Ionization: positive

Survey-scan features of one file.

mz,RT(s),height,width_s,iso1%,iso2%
217.108,968,1.8e1,4,-,-
650.666,968,4.7e1,16,54,-
593.587,968,4.4e1,11,-,-
105.957,968,1.2e1,8,-,-
406.333,969,4.6e1,8,-,-
510.510,969,3.6e1,8,-,-
644.603,969,3.5e1,8,-,-
523.497,969,3.0e1,3,-,-
675.663,969,2.5e1,13,-,-
513.519,969,1.4e1,6,-,-
453.792,969,1.3e1,4,-,-
509.346,969,1.0e1,4,-,-
143.967,969,4.5e1,4,-,-
574.535,969,3.5e1,7,-,-
520.479,969,3.0e1,8,-,-
136.025,969,1.8e1,9,-,-
495.467,969,1.3e1,3,-,-
743.666,969,1.2e1,4,-,-
575.418,969,1.1e1,5,-,-
590.573,970,4.9e1,4,-,-
540.551,970,4.2e1,5,-,-
663.662,970,2.7e1,9,-,-
684.625,970,2.6e1,4,-,-
140.997,970,2.6e1,7,-,-
507.475,970,2.3e1,6,-,-
102.130,970,2.0e1,11,-,-
712.681,970,1.8e1,4,-,-
534.498,970,3.3e1,4,-,-
313.237,970,2.8e1,5,-,-
496.479,970,2.7e1,5,-,-
498.502,970,2.7e1,10,-,-
661.647,970,2.6e1,3,-,-
669.635,970,1.7e1,7,-,-
526.425,970,1.3e1,5,-,-
671.637,971,1.8e1,6,-,-
250.179,971,1.6e1,12,-,-
424.372,971,1.4e1,3,-,-
761.587,971,1.1e1,4,-,-
772.770,971,9.9e0,3,-,-
337.331,971,4.7e1,3,-,-
562.541,971,4.5e1,6,-,-
756.571,971,4.2e1,10,64,-
319.308,971,3.8e1,5,-,-
522.505,971,3.8e1,7,-,-
577.556,971,3.7e1,15,-,-
570.595,971,3.0e1,5,-,-
719.578,971,1.1e1,6,-,-
646.624,972,4.2e1,4,-,-
524.527,972,3.9e1,3,-,-
545.483,972,1.7e1,5,-,-
171.154,972,1.1e1,5,-,-
664.673,972,4.7e1,23,-,-
782.580,972,4.0e1,5,-,-
656.614,972,4.0e1,5,-,-
581.586,972,3.7e1,18,-,-
143.963,972,3.5e1,19,-,-
628.582,972,3.2e1,6,-,-
804.566,972,1.6e1,4,-,-
560.521,973,3.8e1,3,-,-
357.265,973,3.2e1,6,-,-
103.958,973,2.4e1,7,-,-
549.508,973,2.3e1,4,-,-
509.493,973,2.0e1,10,-,-
484.386,973,1.4e1,4,-,-
500.522,973,1.3e1,5,-,-
533.383,973,1.3e1,4,-,-
707.539,973,1.2e1,6,-,-
597.530,973,1.1e1,5,-,-
635.638,973,3.7e1,17,-,-
642.599,973,2.9e1,5,-,-
243.891,973,2.7e1,3,-,-
542.565,973,2.6e1,6,-,-
597.620,973,2.2e1,4,-,-
682.626,973,1.8e1,5,-,-
514.532,973,1.5e1,4,-,-
470.479,973,1.4e1,3,-,-
124.091,973,1.3e1,10,-,-
170.099,973,1.1e1,7,-,-
588.548,974,4.2e1,18,-,-
605.583,974,3.5e1,4,-,-
629.582,974,2.9e1,6,-,-
675.673,974,2.7e1,5,-,-
599.536,974,2.3e1,3,-,-
623.625,974,3.5e1,12,-,-
678.679,974,3.0e1,6,-,-
563.538,974,3.0e1,7,-,-
551.540,974,2.7e1,4,-,-
587.530,974,2.7e1,15,-,-
429.326,974,1.8e1,5,-,-
273.171,974,1.4e1,5,-,-
391.293,974,1.3e1,3,-,-
490.451,974,1.2e1,4,-,-
596.606,975,4.8e1,3,-,-
561.518,975,2.3e1,7,-,-
535.506,975,2.2e1,8,-,-
654.600,975,2.2e1,4,-,-
718.718,975,2.1e1,8,-,-
579.568,975,4.3e1,5,-,-
534.506,975,3.8e1,9,-,-
676.673,975,3.5e1,6,-,-
